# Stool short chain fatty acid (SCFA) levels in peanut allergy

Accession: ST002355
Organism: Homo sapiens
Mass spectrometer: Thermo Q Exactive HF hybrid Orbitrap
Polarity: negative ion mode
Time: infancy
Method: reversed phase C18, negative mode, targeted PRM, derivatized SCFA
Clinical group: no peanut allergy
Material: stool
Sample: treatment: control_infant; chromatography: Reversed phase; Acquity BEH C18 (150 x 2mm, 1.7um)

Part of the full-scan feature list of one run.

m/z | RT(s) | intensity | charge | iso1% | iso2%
171.8310 | 596 | 5.1e3 | - | - | -
325.1661 | 596 | 4.9e3 | - | - | -
460.1049 | 597 | 1.2e4 | - | - | -
431.2289 | 597 | 4.1e3 | - | - | -
196.9463 | 597 | 1.2e4 | - | - | -
381.1921 | 597 | 4.3e3 | - | - | -
240.9027 | 597 | 4.1e3 | - | - | -
264.1183 | 597 | 1.5e4 | - | - | -
310.1238 | 597 | 1.2e4 | - | - | -
378.1112 | 597 | 8.4e3 | - | - | -
210.9160 | 597 | 3.9e3 | - | - | -
284.9248 | 597 | 4.7e3 | - | - | -
327.1139 | 597 | 4.0e3 | - | - | -
235.8613 | 598 | 9.5e3 | - | - | -
297.0621 | 598 | 5.2e3 | - | - | -
157.8713 | 598 | 4.6e3 | - | - | -
287.9128 | 598 | 4.4e3 | - | - | -
266.0784 | 599 | 1.0e4 | - | - | -
165.8936 | 599 | 3.9e3 | - | - | -
215.0095 | 599 | 2.2e4 | - | - | -
171.8311 | 599 | 5.6e3 | - | - | -
466.8743 | 599 | 3.9e3 | - | - | -
331.0798 | 600 | 6.8e3 | - | - | -
166.0501 | 600 | 4.6e3 | - | - | -
445.8318 | 600 | 3.9e3 | - | - | -
229.9008 | 600 | 4.1e3 | - | - | -
259.8560 | 600 | 3.9e3 | - | - | -
251.1264 | 601 | 1.4e4 | - | - | -
171.8309 | 601 | 5.7e3 | - | - | -
157.8715 | 601 | 4.6e3 | - | - | -
329.1760 | 601 | 1.4e4 | 1 | 25 | -
375.1815 | 601 | 6.2e3 | - | - | -
314.8509 | 601 | 4.3e3 | - | - | -
345.1713 | 601 | 7.2e3 | - | - | -
421.0803 | 601 | 7.1e3 | - | - | -
307.0871 | 601 | 6.6e3 | - | - | -
345.1556 | 601 | 5.9e3 | - | - | -
370.0828 | 601 | 4.2e3 | - | - | -
159.1018 | 601 | 4.0e3 | - | - | -
207.9840 | 601 | 3.9e3 | - | - | -
174.9964 | 601 | 6.1e3 | - | - | -
171.8312 | 601 | 5.4e3 | - | - | -
181.0157 | 601 | 5.2e3 | - | - | -
196.9464 | 602 | 1.1e4 | - | - | -
235.9903 | 602 | 9.7e3 | - | - | -
297.2439 | 602 | 5.8e3 | - | - | -
209.8334 | 602 | 4.5e3 | - | - | -
240.9107 | 602 | 4.3e3 | - | - | -
183.9125 | 602 | 4.2e3 | - | - | -
157.8714 | 602 | 4.0e3 | - | - | -
274.8856 | 602 | 4.0e3 | - | - | -
299.1601 | 602 | 9.8e3 | - | - | -
353.0927 | 602 | 6.5e3 | - | - | -
352.8723 | 602 | 4.6e3 | - | - | -
192.9451 | 602 | 4.2e3 | - | - | -
187.8881 | 602 | 3.9e3 | - | - | -
344.2292 | 603 | 4.8e3 | - | - | -
278.1877 | 603 | 5.4e3 | - | - | -
387.1148 | 603 | 1.3e4 | - | - | -
258.9362 | 603 | 5.3e3 | - | - | -
297.0621 | 603 | 4.8e3 | - | - | -
235.8617 | 604 | 9.3e3 | - | - | -
157.8712 | 604 | 4.7e3 | - | - | -
460.0865 | 604 | 4.0e3 | - | - | -
171.8307 | 604 | 3.9e3 | - | - | -
190.9482 | 604 | 1.8e4 | - | - | -
369.8611 | 604 | 4.2e3 | - | - | -
486.1384 | 604 | 5.6e3 | - | - | -
256.9391 | 605 | 6.4e3 | - | - | -
393.1356 | 605 | 4.3e3 | - | - | -
210.0960 | 605 | 2.1e4 | - | - | -
314.1516 | 605 | 1.0e4 | - | - | -
324.0894 | 605 | 6.6e3 | - | - | -
208.0360 | 605 | 4.8e3 | - | - | -
252.8835 | 606 | 4.0e3 | - | - | -
340.8238 | 606 | 2.4e4 | - | - | -
215.9299 | 606 | 1.4e4 | - | - | -
217.9279 | 606 | 1.2e4 | - | - | -
157.8713 | 606 | 5.7e3 | - | - | -
382.8617 | 606 | 4.2e3 | - | - | -
237.8974 | 606 | 3.9e3 | - | - | -
331.9214 | 606 | 6.2e3 | - | - | -
256.1019 | 606 | 4.6e3 | - | - | -
227.0420 | 607 | 6.0e3 | - | - | -
393.0806 | 607 | 4.1e3 | - | - | -
393.8497 | 607 | 3.9e3 | - | - | -
330.0846 | 607 | 1.8e4 | - | - | -
338.8258 | 607 | 1.4e4 | - | - | -
342.8214 | 607 | 1.2e4 | - | - | -
419.1117 | 607 | 1.1e4 | - | - | -
165.0428 | 607 | 9.2e3 | - | - | -
341.0952 | 607 | 8.4e3 | - | - | -
343.1222 | 607 | 5.9e3 | - | - | -
342.9478 | 607 | 4.0e3 | - | - | -
235.9902 | 607 | 1.0e4 | - | - | -
444.0777 | 607 | 6.6e3 | - | - | -
218.9820 | 607 | 6.4e3 | - | - | -
174.9964 | 607 | 6.0e3 | - | - | -
329.1599 | 607 | 4.6e3 | - | - | -
333.1356 | 608 | 1.2e4 | - | - | -
